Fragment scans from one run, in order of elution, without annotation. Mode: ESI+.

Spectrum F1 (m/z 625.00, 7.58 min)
84.9600  10000
91.0551  1809
93.0701  895
95.0860  1223
96.9616  1056
97.9690  1754
98.9622  2053
100.0759  2494
105.0701  1146
109.1017  900
119.0860  956
124.0859  1488
201.0468  7202
207.1007  981
221.1155  1026
229.1418  1241
236.1442  1527
263.1636  1134
265.1082  1245
279.0936  7910
280.0964  1746
300.2685  1407
301.0767  2605
305.1741  1032
333.1044  2593
333.2036  3430
335.2193  3960
337.2357  1053
339.1216  3840
349.1997  2333
351.2134  1357
353.1719  8179
354.1759  1660
375.2473  1051
399.1987  3403
475.2424  2952

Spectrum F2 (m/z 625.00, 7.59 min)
84.9601  10000
91.0540  1538
93.0702  1088
95.0854  1144
97.9687  1593
98.9625  1895
100.0763  2568
105.0703  986
107.0867  988
124.0871  1025
201.0467  6855
202.0513  955
211.1103  875
221.1172  1019
229.1414  1031
236.1434  1526
249.1448  1005
263.1633  1119
265.1073  1392
277.1776  1050
279.0940  7930
280.0971  1312
291.1919  887
300.2682  1256
301.0771  2466
333.1041  3242
333.2047  3694
335.2181  2949
339.1217  4299
349.1982  1993
351.2095  1382
353.1732  7476
354.1760  1630
375.2495  1061
399.1979  2673
475.2437  2032

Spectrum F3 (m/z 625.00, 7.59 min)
84.9600  10000
91.0542  1714
93.0701  1149
95.0847  1105
97.9685  1986
98.9626  2717
100.0765  2769
105.0699  1002
119.0863  1321
124.0858  1227
140.0685  1003
201.0470  8745
207.0663  1422
221.1156  1215
229.1408  1090
236.1438  2124
263.1623  1458
265.1080  1516
277.1785  1088
279.0946  9297
280.0978  1508
291.1948  989
300.2675  1643
301.0771  3008
333.1058  3643
333.2031  3884
335.2199  3723
337.2352  1125
339.1222  5688
349.1989  2003
351.2141  1348
353.1734  6865
354.1756  1124
375.2478  1057
399.2010  1880
475.2426  1747

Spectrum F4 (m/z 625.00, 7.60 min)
84.9600  10000
91.0544  1915
93.0698  844
95.0861  1205
96.9622  837
97.9688  1831
98.9618  2291
100.0761  2788
100.9582  1158
105.0699  880
107.0858  949
119.0854  823
193.0840  911
201.0469  8291
202.0508  1002
221.1168  1119
229.1402  1396
236.1440  2112
263.1632  1146
265.1097  1450
277.1800  1235
279.0938  8608
280.0967  1355
291.1942  919
300.2698  1613
301.0767  2756
333.1053  3171
333.2040  3293
335.2188  3247
337.2328  903
339.1205  3989
349.1977  1930
351.2109  1223
353.1733  4263
437.1938  1390
475.2422  972

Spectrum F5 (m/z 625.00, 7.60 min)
84.9601  10000
91.0547  2042
93.0705  1016
97.9694  2078
98.9628  2391
100.0771  3120
105.0706  1143
107.0862  922
115.0552  912
119.0867  1204
124.0865  1807
140.0682  919
201.0474  8940
207.0663  1277
221.1162  1055
229.1416  1495
236.1440  2172
263.1626  1429
265.1095  1506
277.1753  1039
279.0943  8428
280.0982  1317
291.1942  1112
300.2678  1307
301.0756  2561
305.1703  983
333.1042  2167
333.2034  3628
335.2184  3608
339.1221  3611
349.1988  1497
351.2145  1276
353.1735  3398
365.1750  1466
369.2228  999
437.1947  1559

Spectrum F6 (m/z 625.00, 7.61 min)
79.0550  911
84.9603  10000
91.0547  1649
95.0867  1240
97.9691  2090
98.9605  1927
100.0758  2413
100.9570  934
105.0708  996
107.0861  1082
109.1019  867
119.0859  1199
124.0873  1470
149.0249  962
201.0465  7163
202.0507  955
207.0656  986
221.1173  1166
229.1401  1143
236.1435  1797
265.1071  1306
277.1794  1478
279.0943  8545
280.0974  1464
291.1928  1194
300.2694  880
301.0757  2191
333.1057  2045
333.2031  3745
335.2192  3652
339.1216  2394
349.1988  1470
351.2105  1057
353.1751  2058
365.1731  1416
437.1933  1477

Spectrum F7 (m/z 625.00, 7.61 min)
79.0549  905
84.9599  10000
91.0544  1768
95.0853  1165
97.9685  1890
98.9613  2021
100.0756  2430
100.9579  1155
105.0706  1265
121.1018  911
124.0870  1581
149.0242  1061
201.0466  7617
207.0654  1149
211.1116  929
229.1411  1185
236.1451  1240
263.1602  1094
265.1067  1216
267.1267  959
277.1794  1593
279.0938  7275
280.0977  1272
291.1952  1110
301.0761  2639
333.1042  1185
333.2021  4043
335.2188  3054
337.2336  978
339.1230  1559
349.1992  1122
351.2151  1508
353.1706  935
365.1708  1119
409.1828  1080
437.1965  1268

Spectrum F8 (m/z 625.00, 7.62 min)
84.9597  10000
91.0551  1661
93.0699  916
95.0861  1161
97.9688  2196
98.9622  2216
100.0759  2727
105.0700  1094
107.0853  908
110.0104  923
124.0863  1349
145.1006  1504
201.0466  7212
207.0645  954
221.1172  1078
229.1389  1219
235.1311  914
236.1429  1131
263.1609  1229
265.1064  1216
277.1796  1761
279.0938  8271
280.0991  1680
291.1954  1204
300.2691  909
301.0760  2434
312.2700  952
319.2247  1005
333.2039  3564
335.2185  3130
339.1222  1078
349.1977  1294
351.2136  1637
365.1725  1613
409.1818  1127
437.1969  1008

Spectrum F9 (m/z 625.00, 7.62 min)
84.9599  10000
91.0543  1567
93.0707  966
95.0860  1229
97.9690  2064
98.9622  2157
100.0762  2561
105.0704  1006
109.1021  1102
115.0547  848
121.1005  876
124.0866  1237
140.0684  1100
145.1010  1262
201.0467  7388
221.1154  1135
229.1433  1178
265.1088  1389
277.1788  1660
279.0936  7686
280.0975  1151
291.1935  964
293.2078  848
299.2006  1002
300.2691  1014
301.0761  2710
333.2027  3188
335.2189  3240
337.2360  934
349.1991  1140
351.2109  2181
365.1723  985
397.1815  1088
409.1819  926
439.3571  1119
523.2878  964

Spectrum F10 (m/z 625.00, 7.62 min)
84.9600  10000
91.0547  1757
95.0863  1180
97.9692  1871
98.9623  2229
100.0760  2141
105.0706  1230
107.0866  1077
115.0549  987
121.0991  1120
124.0875  1589
145.1012  1393
201.0466  7217
229.1429  1628
251.1284  1062
263.1622  1088
265.1067  1099
277.1784  1531
279.0941  7896
280.0970  1449
291.1931  1142
300.2677  1179
301.0775  2627
333.2033  3525
335.2199  3601
337.2349  1232
347.1801  940
349.1967  1087
351.2083  2705
397.1845  1682
421.3485  1084
439.3570  2964
490.2288  1411
490.7322  1078
523.2886  1059
597.3772  1019

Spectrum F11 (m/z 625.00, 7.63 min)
81.0700  1151
84.9599  10000
91.0541  1092
93.0696  1108
95.0858  1310
97.9693  1827
98.9623  2113
100.0760  2328
105.0708  1238
121.1016  1304
124.0875  1678
145.1012  1311
201.0467  7305
202.0514  1035
207.0652  1038
229.1411  1454
263.1617  1121
265.1063  1371
277.1770  1804
279.0935  7510
280.0965  1498
291.1935  1230
300.2688  1063
301.0760  2615
333.2031  3071
335.2198  3384
337.2341  1200
349.1987  1321
351.2079  3435
397.1857  2155
421.3469  1914
439.3582  6064
440.3602  1788
490.2312  2756
490.7331  1370
597.3785  1803

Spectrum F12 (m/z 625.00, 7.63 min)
81.0702  1145
84.9599  10000
91.0531  1827
93.0701  1080
95.0860  1262
97.9689  2095
98.9620  2238
100.0766  2676
105.0697  1230
107.0862  1588
119.0857  1340
124.0859  1116
140.0685  1188
201.0468  8452
202.0505  1198
207.0650  1103
229.1388  1048
263.1617  1324
265.1083  1285
277.1774  1272
279.0938  8447
280.0974  1661
291.1928  1153
301.0748  2400
333.2035  3315
335.2209  4082
349.1971  1752
351.2065  3459
397.1859  2050
421.3474  2952
439.3569  9404
440.3609  2456
490.2315  4524
490.7309  1639
597.3778  2404
611.3019  1807

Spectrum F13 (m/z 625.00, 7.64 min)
84.9599  8882
91.0537  1597
93.0701  997
95.0843  1182
97.9690  2026
98.9628  1952
100.0761  2498
107.0854  945
109.1002  1090
121.1003  1045
124.0873  1196
145.1012  966
201.0467  6479
202.0492  1056
229.1412  1260
263.1617  965
265.1082  1499
277.1786  967
279.0927  7485
280.0981  1390
291.1929  1005
301.0755  2524
333.2021  2778
335.2180  3088
351.2061  3203
397.1825  1820
421.3461  3660
439.3568  10000
440.3596  2744
490.2310  4504
490.7318  2737
597.3781  2664
598.3800  1101
611.3036  2368
612.3063  989
615.3875  1355

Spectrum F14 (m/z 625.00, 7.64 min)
84.9600  9912
91.0546  1899
95.0861  1458
97.9690  2034
98.9630  2135
100.0756  1980
100.9583  1085
105.0705  1273
107.0853  1296
109.1017  1154
124.0858  1307
133.1019  1287
201.0473  7397
229.1427  1414
265.1090  1302
279.0934  7583
280.0965  1166
301.0751  2761
333.2032  2102
335.2197  3411
349.1986  1158
351.2059  3718
397.1832  1779
421.3459  3992
422.3515  1203
439.3570  10000
440.3610  3098
481.0876  1057
490.2304  4526
490.7339  2725
491.2339  1072
597.3779  3274
598.3810  1152
611.3054  4041
612.3035  1141
615.3912  1528

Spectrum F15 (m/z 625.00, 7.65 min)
84.9598  10000
91.0547  1992
95.0860  1488
97.9686  1971
98.9621  2244
100.0762  2644
105.0702  1313
107.0864  1371
119.0856  1365
124.0863  1610
201.0463  7021
207.0654  1425
229.1406  1304
265.1100  1282
266.1895  1241
277.1774  1183
279.0943  8633
280.0978  1531
291.1937  1261
301.0759  2729
333.2044  3352
335.2188  3379
349.1978  1158
351.2081  3181
397.1854  1548
421.3466  3325
439.3569  8887
440.3611  2734
490.2309  4119
490.7340  2089
491.2382  1293
509.1466  1174
597.3782  2367
598.3845  1144
611.3040  3928
612.3050  1318

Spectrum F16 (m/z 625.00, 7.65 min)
84.9601  10000
91.0550  1931
95.0863  1447
97.9691  2135
98.9619  1897
100.0763  2122
105.0706  1335
109.1013  903
124.0868  1287
140.0689  1032
201.0468  7344
207.0648  1149
229.1414  1353
263.1650  1265
265.1095  1216
266.1904  1300
279.0948  8779
280.0967  1566
291.1941  1150
301.0756  2952
333.2040  2666
335.2201  3689
337.2346  1022
349.1977  1198
351.2077  2283
397.1813  1270
402.3363  942
421.3466  1919
439.3572  5132
440.3602  1580
490.2324  2673
490.7361  1628
509.1392  919
597.3757  1721
611.3049  3772
612.3095  1243

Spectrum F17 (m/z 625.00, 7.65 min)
81.0700  1066
84.9598  10000
91.0546  1644
95.0850  1414
97.9684  1849
98.9620  2125
100.0757  2076
105.0700  1005
119.0853  1099
124.0875  1750
135.0822  996
201.0465  7495
207.0655  1577
229.1425  1493
265.1060  1044
266.1911  1700
277.1773  1185
279.0941  8247
280.0984  1783
291.1945  1277
300.2689  1166
301.0753  2876
333.2027  3101
335.2197  3862
337.2341  1140
349.1977  1172
351.2108  2174
357.2034  1035
397.1828  1396
402.3380  1294
421.3474  1255
439.3568  3218
440.3588  1172
490.2311  1932
597.3768  1085
611.3033  3223

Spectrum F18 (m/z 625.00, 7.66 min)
84.9598  10000
91.0542  1608
95.0854  957
97.9691  2029
98.9619  2272
100.0757  2313
105.0702  871
107.0859  944
119.0863  1007
121.1028  1011
124.0864  1786
201.0472  6978
207.0638  1252
229.0485  854
229.1415  1093
263.1627  1322
265.1071  1078
266.1902  1555
277.1779  859
279.0939  7734
280.0969  1252
291.1944  1445
300.2688  1429
301.0761  2477
319.2236  913
333.2036  2712
335.2189  3398
337.2346  1042
349.1959  1014
351.2174  1410
357.2042  883
397.1845  1318
402.3396  1989
439.3568  2052
490.2288  1096
611.3033  2299

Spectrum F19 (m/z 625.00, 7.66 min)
81.0701  1054
84.9599  10000
91.0543  1990
93.0706  905
95.0858  1083
96.9612  925
97.9694  1860
98.9619  2290
100.0761  2395
105.0700  960
107.0860  1089
119.0861  922
124.0865  1340
140.0687  886
149.0253  1084
201.0466  6992
207.0653  1552
207.0997  892
229.0472  946
266.1919  1475
277.1741  934
279.0944  8647
280.0973  1476
291.1943  1381
300.2693  1049
301.0755  2966
333.2050  2856
335.2199  4331
337.2353  902
349.1960  1083
351.2122  1064
397.1850  1512
402.3365  1918
413.1222  1058
439.3564  883
611.3032  1458

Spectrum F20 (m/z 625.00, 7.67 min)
77.0389  991
84.9601  10000
91.0542  1558
95.0858  1055
97.9688  2073
98.9621  2162
100.0756  2446
105.0706  1353
115.0541  877
119.0847  869
124.0864  1334
149.0236  1156
201.0475  7598
202.0505  884
207.0660  1356
229.0484  1429
229.1409  1068
235.1307  953
263.1613  928
266.1899  1249
277.1782  975
279.0941  8804
280.0960  1554
291.1945  1322
300.2682  1022
301.0760  2375
305.1703  936
319.2254  848
333.2044  3027
335.2184  3677
349.1958  992
351.2131  1375
397.1843  1598
402.3362  1755
413.1229  1268
536.3201  978

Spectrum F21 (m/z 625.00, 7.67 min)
84.9601  10000
91.0547  1692
93.0701  967
95.0860  1092
97.9695  1951
98.9618  2244
100.0766  2358
105.0710  1201
107.0863  915
124.0866  1242
149.0238  903
201.0471  7334
202.0515  955
207.0662  1527
229.0486  1157
229.1419  1054
235.1322  887
263.1599  960
266.1903  1096
277.1769  1272
279.0946  7632
280.0977  1333
291.1939  1208
300.2690  1024
301.0757  2595
305.1700  931
333.2049  2634
335.2197  3425
349.1996  1058
351.1606  905
351.2158  1198
372.2447  1599
397.1821  1649
402.3375  1271
403.2944  1272
413.1225  1575

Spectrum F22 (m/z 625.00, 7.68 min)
81.0718  1014
84.9600  10000
91.0554  1952
95.0858  1310
96.9621  1148
97.9697  1859
98.9618  2251
100.0761  2839
105.0704  1005
121.1029  1030
124.0862  1263
149.0239  1231
201.0468  8862
207.0649  1296
207.1024  1124
229.0477  1229
229.1456  1111
266.1887  1017
277.1776  1261
279.0945  9419
280.0974  1553
291.1943  1057
300.2694  1132
301.0762  2903
333.2039  2803
335.2191  3501
337.2342  1013
349.2014  1155
351.1570  1309
351.2133  1467
357.2063  986
372.2440  6611
373.2489  1936
397.1826  2080
403.2942  2100
413.1236  1697

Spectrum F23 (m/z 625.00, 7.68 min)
84.9598  5835
91.0536  839
95.0854  592
97.9690  1012
98.9623  1248
100.0766  1405
105.0699  639
124.0860  696
149.0240  571
193.0847  515
201.0463  3650
202.0520  528
207.0666  786
207.1022  520
229.1403  816
263.1603  617
265.1069  527
266.1922  585
277.1749  631
279.0931  4163
280.0990  1149
291.1926  776
300.2693  550
301.0760  1660
333.2033  1669
335.2206  2239
347.1831  511
349.1967  672
351.1584  870
351.2131  649
356.2110  638
372.2433  10000
373.2466  2686
397.1824  1143
403.2929  1185
413.1241  1093

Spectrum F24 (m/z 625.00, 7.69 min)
84.9601  2927
91.0541  375
95.0855  343
97.9698  571
98.9614  679
100.0764  695
119.0863  306
124.0878  404
201.0466  1787
207.0656  430
229.0494  321
229.1415  460
277.1748  312
279.0934  2256
280.0970  436
291.1932  318
301.0752  693
333.2037  953
335.2200  1002
349.1993  340
351.1579  576
356.2122  516
372.2436  10000
373.2466  2739
374.2499  320
397.1830  644
399.1982  585
403.2939  573
413.1234  470

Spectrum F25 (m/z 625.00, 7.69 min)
84.9601  1747
97.9688  407
98.9616  363
100.0756  357
201.0470  1077
279.0942  1257
301.0756  398
329.1370  558
333.2042  487
335.2175  568
351.1577  413
356.2140  538
372.2436  10000
373.2466  2642
374.2509  347
397.1824  379
399.1986  554
413.1237  365

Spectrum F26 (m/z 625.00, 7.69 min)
84.9599  1337
100.0765  309
201.0472  1060
279.0935  1047
301.0754  314
329.1364  1116
333.2049  407
335.2191  521
351.1577  338
356.2117  537
372.2436  10000
373.2463  2642
374.2513  330
397.1866  347
399.1993  596

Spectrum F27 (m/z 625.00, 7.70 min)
84.9599  1359
98.9621  343
100.0758  317
105.0342  387
201.0466  961
279.0938  1105
301.0746  336
329.1364  2686
330.1399  447
333.2033  328
335.2203  476
356.2125  599
372.2436  10000
373.2470  2617
399.1997  881

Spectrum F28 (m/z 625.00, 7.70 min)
77.0385  303
84.9601  1532
100.0762  408
105.0340  867
201.0473  1036
279.0938  997
301.0773  331
329.1366  5732
330.1400  1121
333.2039  390
335.2197  545
356.2115  556
372.2435  10000
373.2465  2671
374.2485  303
399.1995  1309

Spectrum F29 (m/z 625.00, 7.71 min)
77.0386  339
84.9600  1588
91.0541  414
97.9688  300
100.0767  403
105.0343  1567
201.0462  967
279.0933  1096
301.0760  305
323.1466  354
329.1362  10000
330.1392  1837
333.2042  407
335.2201  590
356.2118  451
372.2434  8032
373.2463  2024
393.1975  302
399.1991  1620

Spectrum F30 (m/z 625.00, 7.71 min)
77.0393  374
84.9599  1006
105.0336  1501
201.0468  776
279.0929  794
323.1469  545
329.1360  10000
330.1388  1775
335.2191  384
372.2430  3733
373.2465  925
399.1989  1053

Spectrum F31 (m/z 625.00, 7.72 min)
77.0389  377
84.9601  836
105.0337  1437
201.0466  583
279.0939  671
323.1466  710
329.1359  10000
330.1396  1812
372.2434  1682
373.2475  429
398.2422  330
399.1995  821

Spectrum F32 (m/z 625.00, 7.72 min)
77.0390  357
84.9599  734
105.0336  1550
201.0464  530
279.0942  622
323.1465  1094
329.1359  10000
329.3196  303
330.1397  1864
372.2432  898
398.2411  476
399.1992  726

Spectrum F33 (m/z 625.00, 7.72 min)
77.0386  365
84.9600  740
105.0338  1595
141.0708  300
169.1017  334
201.0466  590
279.0942  567
323.1467  1393
329.1359  10000
329.3195  311
330.1398  1818
372.2437  482
398.2413  734
399.1982  762

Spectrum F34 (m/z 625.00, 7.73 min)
77.0390  418
84.9603  822
91.0546  308
105.0340  1611
169.1021  317
201.0470  562
279.0944  644
323.1473  1884
329.1365  10000
329.3203  312
330.1400  1722
376.2601  346
398.2413  985
399.1995  1043

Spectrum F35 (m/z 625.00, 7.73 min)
77.0387  386
84.9601  1019
91.0543  349
105.0341  1671
141.0703  331
154.0771  313
169.1016  369
201.0468  748
279.0934  756
323.1471  2488
324.1502  406
329.1363  10000
330.1400  1742
335.2200  308
376.2592  418
398.2416  1219
399.1999  1895
400.2031  303

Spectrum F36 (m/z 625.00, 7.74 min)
77.0387  381
84.9599  1329
91.0545  476
98.9624  319
105.0337  1698
115.0549  337
128.0625  329
141.0701  372
169.1009  334
201.0466  849
279.0945  1000
323.1464  3037
324.1508  468
329.1358  10000
330.1399  1865
333.2047  340
335.2183  411
376.2602  550
398.2410  1436
399.1989  3562
399.2470  302
400.2021  584

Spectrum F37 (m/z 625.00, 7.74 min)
77.0392  509
84.9600  1587
91.0547  592
97.9695  355
98.9620  427
100.0763  412
105.0343  1737
107.0858  330
115.0546  335
128.0618  351
135.0803  327
141.0702  385
154.0777  347
169.1018  416
173.0559  302
201.0467  1317
277.1771  413
279.0934  1514
301.0764  506
323.1467  3455
324.1503  415
329.1364  10000
330.1395  1675
333.2032  468
335.2190  518
376.2581  601
398.2419  1605
399.1990  6025
399.2472  341
400.2020  1218

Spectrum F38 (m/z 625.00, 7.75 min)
77.0389  449
84.9598  2588
91.0546  717
97.9687  402
98.9622  577
100.0764  591
105.0337  1567
105.0705  330
107.0853  370
115.0539  382
128.0634  328
135.0808  365
141.0702  394
154.0784  353
169.1017  470
201.0468  1941
215.1082  402
253.1123  341
267.1228  324
277.1762  690
279.0932  2123
280.0980  408
301.0769  580
323.1474  3469
324.1516  576
329.1361  9268
330.1393  1484
333.2043  613
335.2195  928
343.1361  544
376.2600  520
398.2414  1565
399.1989  10000
400.2025  1798
401.2065  374
569.2018  436

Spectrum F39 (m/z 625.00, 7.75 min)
77.0391  386
84.9599  2382
91.0544  612
97.9679  394
98.9618  513
100.0762  525
105.0336  897
119.0863  331
124.0874  304
128.0619  316
141.0703  326
201.0470  1664
207.0668  318
215.1049  356
219.1739  494
277.1755  767
279.0937  1990
280.0981  374
301.0763  562
302.3043  480
323.1477  2345
324.1492  370
329.1367  5347
330.1409  838
333.2052  732
335.1618  715
335.2186  863
343.1368  517
351.2132  305
376.2602  308
398.2415  820
399.1994  10000
400.2027  1824
401.2045  311
536.3195  315
569.1997  490

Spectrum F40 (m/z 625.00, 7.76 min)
84.9597  3271
91.0540  619
97.9688  705
98.9624  787
100.0759  781
124.0868  435
128.0623  547
185.0595  864
200.0832  2026
201.0466  2910
215.1065  1963
219.1750  1644
227.1075  486
229.1413  487
253.1116  468
277.1772  1058
279.0935  3242
280.0967  587
297.1363  481
301.0752  853
302.3052  3193
303.3092  576
313.1421  551
323.1463  1079
327.1412  529
329.1353  1694
333.2025  977
335.1616  5566
335.2182  1298
336.1658  1148
343.1372  518
398.2395  450
399.1989  10000
400.2021  1821
536.3180  522
569.1999  811

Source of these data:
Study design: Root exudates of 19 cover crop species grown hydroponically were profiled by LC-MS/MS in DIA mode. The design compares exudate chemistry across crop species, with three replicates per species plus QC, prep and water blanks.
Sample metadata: run type: pooled QC; method: UPLC T3 column, positive mode, Q-TOF DIA
Study: CoverCrop RootExudates LCMS/MS DIA
Keywords: cover crops, root exudates
Repository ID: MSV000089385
